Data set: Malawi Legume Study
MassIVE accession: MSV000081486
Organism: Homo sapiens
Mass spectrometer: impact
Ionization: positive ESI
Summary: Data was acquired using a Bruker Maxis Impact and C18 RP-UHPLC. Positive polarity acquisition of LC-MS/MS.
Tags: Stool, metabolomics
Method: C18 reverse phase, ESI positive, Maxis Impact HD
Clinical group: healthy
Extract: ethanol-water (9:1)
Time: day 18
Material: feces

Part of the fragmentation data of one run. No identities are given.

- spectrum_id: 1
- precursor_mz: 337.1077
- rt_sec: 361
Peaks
171.1166 4%,
180.1090 4%,
261.0998 7%,
297.1673 4%,
299.1471 5%,
303.0329 4%,
319.3072 5%,
323.1285 4%,
325.1046 4%,
337.1036 100%

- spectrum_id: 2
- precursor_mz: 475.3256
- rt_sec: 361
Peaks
195.0020 25%,
239.2385 15%,
276.0934 34%,
346.0328 18%,
405.8129 16%,
415.2245 45%,
433.2336 100%,
434.2456 45%,
456.0904 43%,
458.0842 26%

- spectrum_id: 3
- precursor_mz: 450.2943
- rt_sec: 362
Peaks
155.0118 8%,
216.0673 5%,
228.9744 5%,
282.2849 26%,
313.1617 6%,
313.2743 100%,
327.1550 5%,
393.2497 6%,
436.2823 19%,
450.2963 14%

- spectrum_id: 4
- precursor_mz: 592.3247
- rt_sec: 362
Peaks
180.1017 23%,
299.1385 24%,
301.1543 100%,
302.1582 13%,
303.1698 39%,
343.1707 12%,
466.2363 9%,
467.2285 7%,
589.3176 6%,
592.3192 6%

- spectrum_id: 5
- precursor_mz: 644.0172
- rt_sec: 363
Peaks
173.0199 11%,
220.0431 9%,
281.0453 18%,
317.0697 20%,
343.2176 15%,
392.3219 9%,
494.7995 14%,
562.8130 9%,
642.3648 12%,
644.0099 100%

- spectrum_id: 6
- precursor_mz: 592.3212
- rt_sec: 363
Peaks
180.1035 22%,
271.1060 8%,
299.1400 22%,
301.1544 100%,
302.1552 16%,
303.1659 29%,
304.1661 7%,
343.1696 16%,
466.2361 11%,
467.2410 12%

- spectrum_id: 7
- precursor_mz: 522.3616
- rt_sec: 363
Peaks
104.1053 12%,
125.0009 6%,
184.0734 100%,
185.0763 6%,
460.2617 5%,
520.2672 3%,
520.3409 64%

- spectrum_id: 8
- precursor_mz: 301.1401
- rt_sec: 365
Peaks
86.0969 8%,
104.1066 8%,
154.9371 7%,
180.9619 10%,
207.1129 7%,
208.0391 8%,
280.0616 7%,
283.2859 7%,
285.7054 8%,
301.1425 100%

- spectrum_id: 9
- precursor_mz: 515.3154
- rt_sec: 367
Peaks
86.0947 6%,
104.1070 49%,
105.1093 4%,
146.9827 18%,
184.0749 5%,
313.2759 18%,
459.2482 83%,
460.2510 9%,
478.3329 7%,
515.3172 100%

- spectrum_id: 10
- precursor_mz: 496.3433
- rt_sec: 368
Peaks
86.0972 2%,
104.1073 21%,
125.0003 4%,
184.0747 54%,
185.0773 4%,
313.2766 2%,
478.3332 4%,
496.3436 100%

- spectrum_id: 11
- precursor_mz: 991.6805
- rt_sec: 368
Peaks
104.1082 11%,
184.0744 83%,
185.0786 6%,
459.2535 7%,
478.3389 12%,
496.3429 100%,
497.3457 34%,
498.3431 6%,
518.3270 11%,
991.6781 85%

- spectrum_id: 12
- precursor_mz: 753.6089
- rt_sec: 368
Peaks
149.1319 20%,
177.1667 8%,
191.1804 9%,
219.1817 7%,
231.1786 8%,
237.1833 7%,
341.2820 18%,
359.2987 100%,
360.3009 17%,
496.3341 12%

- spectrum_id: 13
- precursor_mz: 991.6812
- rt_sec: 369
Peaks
104.1080 15%,
184.0747 64%,
459.2537 8%,
478.3396 7%,
496.3456 100%,
497.3500 17%,
498.3525 10%,
515.3217 3%,
518.3282 13%,
991.6795 54%

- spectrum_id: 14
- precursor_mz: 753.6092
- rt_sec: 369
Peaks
104.1077 17%,
149.1326 27%,
184.0757 26%,
263.2032 13%,
341.2867 20%,
359.2980 100%,
459.2526 25%,
496.3375 19%,
518.3251 16%,
519.3243 16%

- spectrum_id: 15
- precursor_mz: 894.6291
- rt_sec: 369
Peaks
104.1077 10%,
256.1349 3%,
313.2820 9%,
429.1971 3%,
459.2552 46%,
482.7534 4%,
518.2232 4%,
518.3294 100%,
519.3284 29%,
520.3007 5%

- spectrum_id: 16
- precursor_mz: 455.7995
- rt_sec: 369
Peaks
282.2802 15%,
313.2407 6%,
313.2766 100%,
314.2755 17%,
315.2774 7%,
393.2486 8%,
433.2669 7%,
436.2924 17%,
437.2845 9%,
454.2986 48%

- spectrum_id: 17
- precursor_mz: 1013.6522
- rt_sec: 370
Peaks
104.1062 47%,
184.0744 19%,
459.2529 100%,
460.2548 21%,
496.3452 29%,
497.3647 17%,
518.3276 99%,
519.3267 50%,
1010.6564 29%,
1013.6613 73%

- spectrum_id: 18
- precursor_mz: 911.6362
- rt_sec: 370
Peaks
212.1486 6%,
313.2838 9%,
395.7791 7%,
459.2527 15%,
518.3206 15%,
519.3269 8%,
624.6738 7%,
822.2203 10%,
847.0584 7%,
911.6353 100%

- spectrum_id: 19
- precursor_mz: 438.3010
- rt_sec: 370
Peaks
140.0667 12%,
156.0150 8%,
266.2879 27%,
267.2883 9%,
289.3320 9%,
299.2683 21%,
380.3234 8%,
420.2876 18%,
436.3350 8%,
438.3007 100%

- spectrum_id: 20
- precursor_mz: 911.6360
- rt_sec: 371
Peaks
104.1068 8%,
366.1451 6%,
478.2740 6%,
496.3303 14%,
515.8467 7%,
518.3259 33%,
519.3218 6%,
673.9536 6%,
907.6719 9%,
911.6299 100%

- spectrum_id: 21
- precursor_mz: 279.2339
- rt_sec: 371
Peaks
95.0865 19%,
123.1181 13%,
125.1353 17%,
147.1204 14%,
149.0262 28%,
161.0977 11%,
163.1497 16%,
257.1389 12%,
271.1882 11%,
279.2346 100%

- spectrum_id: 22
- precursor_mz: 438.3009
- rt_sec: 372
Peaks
140.0673 36%,
142.0235 14%,
181.1392 11%,
188.1408 14%,
266.2834 56%,
267.2818 15%,
284.2901 18%,
299.2590 15%,
420.2985 22%,
438.3000 100%

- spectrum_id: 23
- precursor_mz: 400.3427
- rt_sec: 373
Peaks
85.0275 58%,
115.9362 9%,
133.9767 10%,
284.2715 12%,
352.3283 9%,
371.0110 10%,
376.6959 11%,
383.3398 10%,
398.3492 14%,
400.3480 100%

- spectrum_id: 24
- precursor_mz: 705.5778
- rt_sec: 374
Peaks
184.0735 35%,
277.1512 4%,
363.2486 6%,
364.2005 6%,
364.2853 100%,
365.1359 11%,
365.2838 26%,
518.3201 15%,
566.5529 5%,
703.5737 15%

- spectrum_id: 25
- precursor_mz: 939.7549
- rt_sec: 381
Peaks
321.2115 10%,
339.2218 41%,
340.2244 8%,
345.2370 12%,
357.2320 48%,
358.2359 10%,
375.2426 22%,
639.4877 100%,
640.4921 41%,
641.4951 10%

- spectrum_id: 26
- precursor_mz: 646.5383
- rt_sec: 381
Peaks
324.2896 24%,
325.2911 4%,
345.2370 18%,
346.2719 100%,
347.2741 21%

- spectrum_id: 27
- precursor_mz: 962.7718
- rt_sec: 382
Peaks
339.2216 40%,
340.2232 16%,
345.2379 16%,
357.2323 39%,
375.2432 22%,
639.4885 30%,
661.4653 21%,
662.5024 100%,
663.5070 43%,
664.5115 17%

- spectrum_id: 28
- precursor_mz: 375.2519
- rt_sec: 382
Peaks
125.0924 7%,
195.1155 11%,
205.9740 8%,
248.2567 8%,
341.1982 7%,
355.7482 8%,
357.2863 11%,
373.2325 7%,
373.3163 10%,
375.2543 100%

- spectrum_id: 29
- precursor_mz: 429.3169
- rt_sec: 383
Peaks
85.0265 22%,
290.1577 22%,
339.2195 18%,
340.2180 11%,
357.2378 18%,
358.2401 15%,
376.2581 11%,
427.2112 13%,
427.3424 24%,
429.3174 100%

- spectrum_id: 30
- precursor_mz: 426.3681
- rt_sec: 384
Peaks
85.0272 100%,
85.0449 32%,
252.2697 32%,
339.2208 65%,
340.2298 63%,
357.2236 74%,
358.2311 49%,
367.2898 35%,
375.2374 38%,
424.3416 40%

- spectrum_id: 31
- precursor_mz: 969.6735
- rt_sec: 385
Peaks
272.1797 11%,
375.2021 11%,
516.2969 10%,
522.3648 30%,
536.2484 9%,
595.2480 10%,
789.3264 9%,
838.4612 9%,
966.7211 13%,
969.6764 100%

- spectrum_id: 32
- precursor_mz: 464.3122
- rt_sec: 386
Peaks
155.0121 21%,
167.9940 9%,
292.1609 12%,
292.3003 25%,
310.3195 16%,
382.1571 10%,
427.3507 11%,
429.1072 9%,
440.8438 9%,
464.3163 100%

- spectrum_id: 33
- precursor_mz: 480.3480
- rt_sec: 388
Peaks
124.9985 13%,
184.0747 25%,
308.2954 15%,
339.2932 44%,
341.3027 59%,
342.2636 11%,
342.3068 12%,
441.3780 11%,
462.2962 17%,
480.3457 100%

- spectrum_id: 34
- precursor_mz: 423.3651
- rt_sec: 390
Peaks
85.0275 100%,
121.0654 43%,
133.1031 47%,
155.0119 67%,
156.0157 43%,
187.1521 37%,
314.2659 36%,
371.2261 36%,
421.2266 62%,
421.3755 92%

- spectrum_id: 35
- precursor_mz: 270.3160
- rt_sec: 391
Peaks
83.0844 10%,
95.0849 5%,
97.0998 6%,
109.1009 4%,
136.0616 4%,
185.9728 5%,
217.0736 5%,
225.1097 4%,
260.0872 6%,
270.3182 100%

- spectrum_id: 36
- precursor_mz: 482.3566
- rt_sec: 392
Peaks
104.1063 56%,
125.0002 14%,
133.0877 18%,
145.0889 11%,
184.0762 38%,
308.2979 10%,
339.2905 23%,
341.3065 58%,
480.3404 47%,
482.3610 100%

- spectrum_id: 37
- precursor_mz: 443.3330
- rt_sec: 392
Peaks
175.1181 9%,
177.1579 10%,
189.1683 15%,
191.1781 13%,
215.1800 9%,
233.1906 8%,
423.3608 14%,
424.3670 9%,
441.3808 16%,
443.3365 100%

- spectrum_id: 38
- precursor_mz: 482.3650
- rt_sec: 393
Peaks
104.1069 84%,
125.0006 22%,
184.0753 42%,
341.3051 27%,
419.2649 12%,
441.3707 12%,
465.3739 16%,
475.0289 15%,
480.3395 67%,
482.3586 100%

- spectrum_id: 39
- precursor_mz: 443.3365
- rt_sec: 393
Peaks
111.0803 7%,
123.1188 7%,
163.1483 11%,
165.0900 11%,
218.1685 10%,
219.1733 8%,
403.2132 7%,
423.3606 9%,
441.3636 8%,
443.3357 100%

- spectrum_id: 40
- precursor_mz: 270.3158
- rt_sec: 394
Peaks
85.1012 4%,
93.0681 2%,
109.0542 2%,
147.0791 3%,
160.0768 3%,
231.1244 3%,
248.1049 3%,
254.2474 4%,
254.2798 3%,
270.3178 100%

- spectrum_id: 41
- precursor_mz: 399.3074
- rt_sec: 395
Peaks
84.0833 5%,
85.0272 10%,
207.1371 4%,
261.1575 4%,
305.2557 5%,
341.2747 5%,
355.1705 5%,
367.9998 8%,
397.3497 6%,
399.3099 100%

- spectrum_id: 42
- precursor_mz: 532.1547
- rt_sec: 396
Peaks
346.0302 13%,
347.0371 16%,
348.0272 17%,
350.0424 14%,
511.1454 18%,
512.1498 83%,
513.1472 23%,
514.1478 24%,
529.1697 14%,
530.1614 100%

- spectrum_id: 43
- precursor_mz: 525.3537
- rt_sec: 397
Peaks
104.1063 43%,
184.0721 88%,
346.0345 32%,
348.0391 33%,
510.1542 89%,
511.1566 38%,
512.1541 34%,
522.3552 100%,
523.3617 58%,
525.3525 61%

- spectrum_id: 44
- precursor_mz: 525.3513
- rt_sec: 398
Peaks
104.1050 36%,
184.0720 100%,
341.3013 33%,
346.0327 67%,
510.1493 100%,
511.1556 31%,
512.1492 42%,
522.3564 85%,
523.3566 48%,
525.3497 92%

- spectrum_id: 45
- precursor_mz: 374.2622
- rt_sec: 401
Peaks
81.0641 7%,
131.0018 21%,
149.0146 11%,
186.1014 8%,
243.1418 21%,
249.1409 7%,
263.2398 21%,
315.1920 8%,
337.2082 46%,
374.2579 100%

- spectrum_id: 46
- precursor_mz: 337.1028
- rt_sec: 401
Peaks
107.0801 3%,
134.9963 3%,
149.1289 3%,
161.1415 4%,
207.1249 4%,
263.1230 4%,
263.2359 3%,
315.1991 3%,
331.2044 3%,
337.1040 100%

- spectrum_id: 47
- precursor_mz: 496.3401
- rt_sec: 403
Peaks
104.1052 24%,
125.0049 12%,
126.1594 7%,
140.0675 70%,
184.0342 9%,
184.0766 68%,
185.0777 11%,
354.3003 9%,
489.8173 9%,
496.3435 100%

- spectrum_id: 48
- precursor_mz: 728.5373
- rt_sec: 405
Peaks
337.2066 6%,
374.2587 25%,
374.7609 11%,
377.2667 100%,
378.2702 15%,
551.3986 11%,
551.9008 7%

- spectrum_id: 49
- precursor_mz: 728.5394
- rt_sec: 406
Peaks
337.2049 4%,
374.2597 24%,
374.7614 9%,
375.2636 4%,
377.2668 100%,
378.2690 15%,
551.3978 9%,
551.9002 7%,
552.4016 3%

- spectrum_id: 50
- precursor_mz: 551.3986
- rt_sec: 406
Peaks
123.1173 8%,
131.0017 5%,
149.0136 8%,
184.0749 5%,
206.1291 6%,
337.2099 20%,
338.2114 5%,
374.2589 100%,
374.7598 47%,
375.2547 10%

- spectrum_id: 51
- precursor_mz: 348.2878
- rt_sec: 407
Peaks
81.0673 2%,
147.1128 3%,
151.1022 3%,
179.1089 2%,
248.1469 4%,
258.0909 2%,
313.2791 2%,
324.1439 2%,
335.1769 3%,
348.2889 100%

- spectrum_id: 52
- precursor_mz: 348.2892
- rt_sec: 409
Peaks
140.9605 2%,
221.9395 2%,
267.1803 3%,
303.1807 9%,
304.1144 2%,
304.1709 2%,
310.1096 2%,
315.1354 3%,
315.1925 3%,
348.2873 100%

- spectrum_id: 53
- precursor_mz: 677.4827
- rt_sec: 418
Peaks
133.0822 10%,
184.0712 14%,
308.2858 12%,
326.8693 12%,
520.5161 16%,
537.4920 13%,
538.5190 95%,
539.5321 44%,
675.5368 10%,
677.4812 100%

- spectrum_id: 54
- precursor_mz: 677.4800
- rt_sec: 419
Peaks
184.0708 22%,
300.2722 12%,
326.3089 25%,
330.0492 12%,
471.8191 11%,
520.5139 23%,
537.4943 25%,
538.5157 100%,
539.5306 35%,
677.4868 78%

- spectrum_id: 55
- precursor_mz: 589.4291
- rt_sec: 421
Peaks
104.1098 7%,
195.0283 5%,
217.0549 5%,
293.2214 5%,
299.1378 8%,
308.0778 5%,
343.1645 7%,
587.0529 5%,
587.1777 5%,
589.4329 100%

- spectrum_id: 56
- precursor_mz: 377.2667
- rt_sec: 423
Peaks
112.0275 2%,
149.0155 2%,
151.0760 2%,
165.0223 2%,
233.1260 2%,
241.1005 2%,
245.2295 2%,
304.2030 2%,
348.3337 2%,
377.2686 100%

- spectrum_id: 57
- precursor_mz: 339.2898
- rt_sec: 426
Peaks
94.0735 3%,
109.1025 6%,
111.1119 3%,
113.0950 3%,
121.0986 4%,
135.1183 5%,
303.1601 3%,
337.1035 41%,
337.3117 6%,
339.2915 100%

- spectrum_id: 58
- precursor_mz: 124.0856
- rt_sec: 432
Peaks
83.0614 4%,
84.0356 5%,
84.0608 5%,
124.0861 100%

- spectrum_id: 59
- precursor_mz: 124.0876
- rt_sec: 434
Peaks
84.0449 5%,
116.9742 2%,
124.0867 100%

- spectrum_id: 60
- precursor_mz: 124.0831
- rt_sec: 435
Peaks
84.0403 100%,
84.0544 100%
